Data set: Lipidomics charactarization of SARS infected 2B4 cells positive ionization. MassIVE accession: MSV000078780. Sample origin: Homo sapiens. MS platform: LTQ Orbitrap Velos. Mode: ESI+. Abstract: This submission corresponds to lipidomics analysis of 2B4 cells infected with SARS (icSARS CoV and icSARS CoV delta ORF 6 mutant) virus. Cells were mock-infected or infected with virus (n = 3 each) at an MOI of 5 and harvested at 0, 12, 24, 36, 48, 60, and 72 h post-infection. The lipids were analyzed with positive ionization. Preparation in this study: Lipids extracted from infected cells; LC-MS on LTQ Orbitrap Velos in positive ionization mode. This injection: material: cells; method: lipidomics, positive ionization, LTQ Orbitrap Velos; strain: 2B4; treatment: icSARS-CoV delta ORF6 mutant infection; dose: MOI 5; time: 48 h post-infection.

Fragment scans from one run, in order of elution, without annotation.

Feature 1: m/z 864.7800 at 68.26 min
```text
565.565,100
564.572,90
579.576,70
591.573,65
578.584,59
590.592,51
847.837,50
563.588,28
577.577,23
605.580,19
604.583,13
589.585,13
593.606,12
551.562,10
```

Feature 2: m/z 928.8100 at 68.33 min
```text
911.828,100
629.570,16
578.541,15
579.535,14
655.583,14
628.566,12
654.610,10
577.534,6
893.823,6
627.564,6
605.576,3
912.503,3
604.602,3
603.544,2
```

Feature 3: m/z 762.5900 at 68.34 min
```text
183.985,100
185.010,26
577.524,21
185.976,12
378.283,3
621.584,3
744.641,3
```

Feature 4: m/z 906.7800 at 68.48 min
```text
906.779,100
649.531,40
650.589,18
889.806,12
623.495,10
606.576,9
847.649,6
607.612,6
624.568,6
605.560,6
622.510,5
600.632,5
574.484,4
573.601,3
```

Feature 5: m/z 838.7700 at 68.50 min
```text
565.545,100
564.550,91
538.545,43
539.547,40
553.554,39
552.541,38
579.565,35
578.560,31
551.545,28
563.581,26
821.818,20
537.541,19
593.589,17
550.532,15
```

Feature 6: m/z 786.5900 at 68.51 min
```text
184.012,100
504.343,2
```

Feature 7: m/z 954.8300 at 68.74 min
```text
937.841,100
653.581,21
606.571,19
607.588,18
655.585,18
652.581,14
654.574,12
605.577,8
651.554,4
681.605,4
919.821,4
627.551,4
938.640,3
633.711,3
```

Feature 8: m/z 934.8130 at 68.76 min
```text
917.845,100
589.586,95
651.649,41
674.582,37
652.698,34
675.681,33
649.573,18
650.658,17
629.639,13
635.649,12
673.623,10
287.068,9
283.076,9
626.591,9
```

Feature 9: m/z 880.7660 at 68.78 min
```text
599.524,100
623.550,90
625.523,50
580.569,48
579.566,39
581.568,29
606.589,23
863.841,20
607.606,17
578.571,16
605.593,14
577.562,14
595.521,10
604.620,6
```

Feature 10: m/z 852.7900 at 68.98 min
```text
578.567,100
579.544,80
552.559,55
553.529,36
577.607,34
551.573,25
835.823,11
834.796,7
606.589,7
607.588,6
550.564,5
524.526,4
549.533,2
525.528,2
```

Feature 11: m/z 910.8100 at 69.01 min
```text
650.597,100
626.681,32
628.635,30
892.910,29
627.600,25
580.623,21
893.942,20
283.050,19
654.629,19
625.533,15
649.601,14
313.302,12
651.610,8
564.675,8
```

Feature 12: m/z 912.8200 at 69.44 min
```text
628.593,100
895.955,83
894.837,79
652.637,57
627.555,42
630.627,29
283.023,19
656.688,18
629.663,12
565.661,11
606.699,11
564.595,10
554.510,10
563.737,9
```

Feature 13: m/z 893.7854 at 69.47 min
```text
563.581,100
611.573,48
651.582,26
653.566,18
313.235,15
637.606,9
875.832,8
593.584,7
594.573,5
579.574,5
592.577,4
369.265,4
876.841,4
295.193,3
```

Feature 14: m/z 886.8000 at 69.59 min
```text
869.834,100
539.575,22
538.561,20
613.593,13
537.633,9
612.587,9
868.834,8
627.587,6
626.624,5
282.981,4
587.594,4
602.631,4
589.622,4
564.629,4
```

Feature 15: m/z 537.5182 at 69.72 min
```text
281.184,100
520.171,95
225.173,32
504.168,27
155.077,24
521.165,24
297.227,23
263.212,20
239.152,16
141.047,15
169.135,15
282.072,15
519.207,13
183.186,13
```

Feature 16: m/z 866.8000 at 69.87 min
```text
593.607,100
592.596,79
579.575,66
567.595,61
566.586,61
578.586,54
565.556,42
564.566,26
849.843,25
552.555,21
591.598,21
553.543,20
577.576,15
581.591,15
```

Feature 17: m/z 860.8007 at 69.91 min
```text
184.072,100
185.075,18
283.017,12
186.076,6
236.027,4
578.515,3
95.085,2
```

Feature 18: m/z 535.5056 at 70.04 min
```text
281.180,100
307.249,81
519.147,55
289.230,41
225.155,38
263.243,29
237.148,23
295.307,23
155.044,20
135.074,18
219.155,18
503.080,16
169.182,16
149.054,15
```

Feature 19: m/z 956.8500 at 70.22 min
```text
939.883,100
657.637,71
603.569,24
629.603,23
659.626,15
601.538,14
631.588,13
655.607,12
654.591,9
921.879,8
685.721,6
608.611,6
609.630,5
575.620,5
```

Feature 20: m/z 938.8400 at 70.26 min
```text
921.947,100
654.700,50
593.730,44
592.685,35
653.654,29
920.681,24
608.675,23
678.578,22
591.661,19
607.651,18
655.695,16
656.614,11
314.321,10
639.679,8
```

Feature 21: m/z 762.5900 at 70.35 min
```text
184.003,100
185.007,19
577.532,16
186.044,9
378.325,5
```

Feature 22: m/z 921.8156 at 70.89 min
```text
313.250,100
921.820,38
201.162,19
295.241,12
215.179,12
591.565,12
846.108,8
173.132,8
171.116,8
369.279,7
187.149,7
570.995,7
608.137,6
207.089,6
```

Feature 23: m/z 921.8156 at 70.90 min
```text
591.628,100
639.623,44
651.606,23
653.620,15
313.253,14
903.895,9
611.552,5
369.275,5
621.751,4
295.266,4
620.694,4
619.618,4
622.717,4
679.577,3
```

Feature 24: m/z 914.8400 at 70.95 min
```text
914.837,100
897.936,71
896.934,44
630.654,39
629.697,27
631.597,23
608.285,20
587.597,20
654.678,19
283.087,13
632.725,11
658.779,10
641.703,10
351.239,9
```

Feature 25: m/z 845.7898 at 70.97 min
```text
589.573,100
563.562,73
577.539,20
321.230,6
603.550,3
827.857,3
591.689,2
```

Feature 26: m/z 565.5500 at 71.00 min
```text
309.275,100
281.278,98
253.187,43
169.108,37
297.207,34
225.182,34
183.205,33
239.275,33
308.292,29
291.360,28
155.146,24
325.356,22
141.160,21
267.259,17
```

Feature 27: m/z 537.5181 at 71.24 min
```text
281.204,100
225.180,41
519.983,38
263.226,30
297.242,30
155.063,24
141.067,24
169.104,18
127.080,16
239.184,15
183.144,14
99.080,11
521.160,10
113.154,10
```

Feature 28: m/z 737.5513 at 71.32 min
```text
263.290,100
719.564,39
184.114,36
663.583,29
720.559,28
475.368,27
596.413,15
729.417,14
245.260,10
447.259,9
613.708,9
664.427,8
601.536,8
248.242,8
```

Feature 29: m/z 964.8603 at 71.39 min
```text
619.642,100
947.867,66
682.612,62
681.631,21
626.573,18
654.631,13
625.656,12
708.708,10
679.786,8
691.735,8
680.722,7
597.618,7
707.791,7
653.651,6
```

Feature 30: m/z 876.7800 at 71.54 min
```text
577.525,100
603.546,42
859.816,14
575.541,5
605.568,5
578.128,4
579.526,2
```

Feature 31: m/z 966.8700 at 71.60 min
```text
949.923,100
620.652,36
621.688,32
619.637,31
881.829,8
693.810,8
681.669,7
639.579,6
313.345,6
654.590,6
682.700,6
683.696,5
908.386,5
666.999,4
```

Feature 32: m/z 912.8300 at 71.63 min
```text
283.017,100
606.548,60
184.072,48
628.529,33
630.559,30
602.515,25
634.572,24
629.550,16
506.735,16
313.897,16
156.083,15
227.060,15
651.138,14
357.288,13
```

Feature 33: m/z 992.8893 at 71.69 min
```text
975.943,100
645.704,34
693.701,9
975.247,7
907.699,5
932.645,4
710.412,4
646.772,4
651.633,3
647.680,3
643.577,3
733.776,3
371.235,3
908.638,2
```

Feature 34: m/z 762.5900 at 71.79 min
```text
184.037,100
185.020,25
577.609,17
186.035,10
378.322,4
621.570,3
```

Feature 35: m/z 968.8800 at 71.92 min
```text
952.001,100
621.671,18
950.926,17
687.560,15
620.659,13
619.673,11
641.687,9
684.966,7
883.626,5
656.707,5
518.339,4
712.780,4
351.245,4
668.843,4
```

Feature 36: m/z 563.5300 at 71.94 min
```text
307.253,100
281.245,44
289.320,42
225.227,20
545.472,18
265.142,17
323.281,15
155.124,14
237.196,14
149.119,14
177.112,13
123.123,12
309.330,12
251.214,12
```

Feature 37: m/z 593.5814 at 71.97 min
```text
585.070,100
309.387,63
253.268,32
337.367,32
325.372,29
183.193,28
281.211,28
169.187,26
291.292,23
197.244,20
155.189,17
267.259,17
575.630,15
141.054,15
```

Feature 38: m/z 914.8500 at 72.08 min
```text
897.833,100
629.549,53
632.612,40
630.558,37
654.595,28
282.927,23
896.750,23
879.911,21
658.589,18
593.907,18
565.665,17
633.536,17
617.733,15
631.783,15
```

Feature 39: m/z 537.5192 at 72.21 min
```text
281.214,100
520.008,78
225.264,38
297.236,30
263.224,23
521.135,23
169.162,21
155.094,19
141.125,16
504.145,16
239.284,14
127.129,12
183.235,12
309.341,12
```

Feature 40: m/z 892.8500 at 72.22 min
```text
593.616,100
591.559,84
875.905,63
592.576,57
605.582,52
619.595,50
579.603,33
761.623,30
565.534,24
618.612,20
577.599,18
607.560,16
604.542,11
564.639,11
```

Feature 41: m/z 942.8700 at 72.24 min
```text
925.899,100
924.828,20
593.681,12
659.603,11
641.695,11
615.719,10
643.732,9
658.781,8
629.792,7
595.684,6
858.366,6
619.423,6
661.645,5
594.814,5
```

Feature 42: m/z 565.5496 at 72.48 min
```text
309.264,100
253.183,50
291.254,36
297.256,35
155.147,30
169.110,30
281.201,30
239.216,29
127.051,26
183.139,24
197.124,19
141.128,19
113.092,11
225.264,11
```

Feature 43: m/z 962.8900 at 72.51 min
```text
663.661,100
662.670,88
578.569,81
689.685,81
945.938,70
579.555,66
688.696,53
661.657,46
577.551,28
606.602,23
660.651,20
607.576,20
605.560,13
635.628,13
```

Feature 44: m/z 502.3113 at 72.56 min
```text
485.373,100
361.290,62
484.403,17
264.327,16
415.346,8
483.453,3
281.257,2
493.870,2
443.371,2
```

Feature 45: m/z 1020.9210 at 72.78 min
```text
1004.001,100
673.648,44
1020.910,13
721.742,9
1003.151,8
651.727,6
663.730,4
985.890,3
935.846,3
674.746,3
653.645,2
```

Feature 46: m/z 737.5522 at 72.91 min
```text
663.473,100
263.297,97
719.625,79
720.573,41
475.455,39
679.432,20
601.561,20
295.251,19
591.609,18
323.289,18
664.513,17
527.677,17
613.506,16
455.269,14
```

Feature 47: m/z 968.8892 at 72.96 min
```text
968.890,100
951.862,100
623.783,29
622.647,25
621.849,17
684.840,12
950.833,11
619.908,9
667.602,9
655.632,8
683.679,8
626.926,7
647.767,6
682.829,6
```

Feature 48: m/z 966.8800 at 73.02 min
```text
621.706,100
949.940,73
684.644,29
709.695,22
683.781,17
598.588,16
710.773,11
682.660,10
712.685,10
681.648,10
600.553,9
625.597,9
949.265,9
626.739,8
```

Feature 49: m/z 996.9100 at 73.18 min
```text
980.025,100
978.993,45
648.729,30
649.763,22
712.659,18
669.535,14
741.717,10
667.965,9
697.616,9
611.602,8
966.751,8
952.629,8
725.784,8
700.381,8
```

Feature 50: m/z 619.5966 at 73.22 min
```text
363.348,100
345.334,45
391.417,42
373.392,23
619.603,17
281.268,7
135.049,6
205.165,6
247.272,6
297.317,5
193.116,5
219.216,5
261.295,5
177.091,5
```

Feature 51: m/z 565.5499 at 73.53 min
```text
309.270,100
253.222,49
291.290,43
169.136,39
281.140,35
297.274,32
155.130,24
183.151,22
141.104,16
197.180,16
239.268,15
127.083,13
325.289,12
113.075,10
```

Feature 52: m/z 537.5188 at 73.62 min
```text
281.185,100
520.163,92
225.169,36
521.155,30
504.100,26
297.325,24
239.302,20
263.314,19
519.286,18
155.089,16
169.192,14
282.175,14
505.124,12
141.058,11
```

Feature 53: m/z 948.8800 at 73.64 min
```text
675.663,100
649.638,71
577.530,55
647.628,54
563.529,37
661.701,32
931.878,27
663.657,24
591.602,18
551.644,18
579.662,17
565.572,16
635.677,12
619.624,12
```

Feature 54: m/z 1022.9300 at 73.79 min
```text
1006.055,100
677.755,35
675.769,24
676.744,22
1005.249,17
738.790,10
937.756,10
588.677,9
369.362,9
695.565,7
626.462,7
723.713,6
693.731,5
665.707,5
```

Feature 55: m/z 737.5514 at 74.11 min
```text
263.286,100
663.535,62
719.726,51
184.217,40
591.877,32
601.530,31
425.506,21
720.686,20
475.336,19
185.185,16
295.275,13
339.408,12
361.215,12
539.607,12
```

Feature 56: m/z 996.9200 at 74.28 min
```text
980.021,100
649.779,45
651.878,20
911.939,17
978.978,13
650.752,7
739.933,7
668.130,6
844.740,6
697.443,6
489.195,6
738.102,5
553.559,5
669.181,5
```

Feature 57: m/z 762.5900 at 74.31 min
```text
184.008,100
184.983,24
577.558,16
186.099,10
744.626,6
378.242,5
621.742,2
```

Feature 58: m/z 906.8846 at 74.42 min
```text
605.589,100
607.651,65
633.627,34
889.861,19
577.610,18
647.596,17
579.631,16
606.656,12
604.780,8
551.578,5
625.624,5
578.735,5
287.006,5
283.108,4
```

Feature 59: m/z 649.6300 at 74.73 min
```text
392.472,100
649.624,88
184.032,88
393.431,58
391.413,55
375.442,54
374.352,48
631.660,35
632.551,27
373.440,26
593.485,12
366.269,11
339.306,11
262.284,9
```

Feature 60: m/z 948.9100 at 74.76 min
```text
931.890,100
647.697,31
664.642,26
617.621,24
620.839,22
863.870,20
678.429,20
649.602,19
603.545,19
311.292,17
563.644,16
661.836,15
675.709,13
627.652,13
```
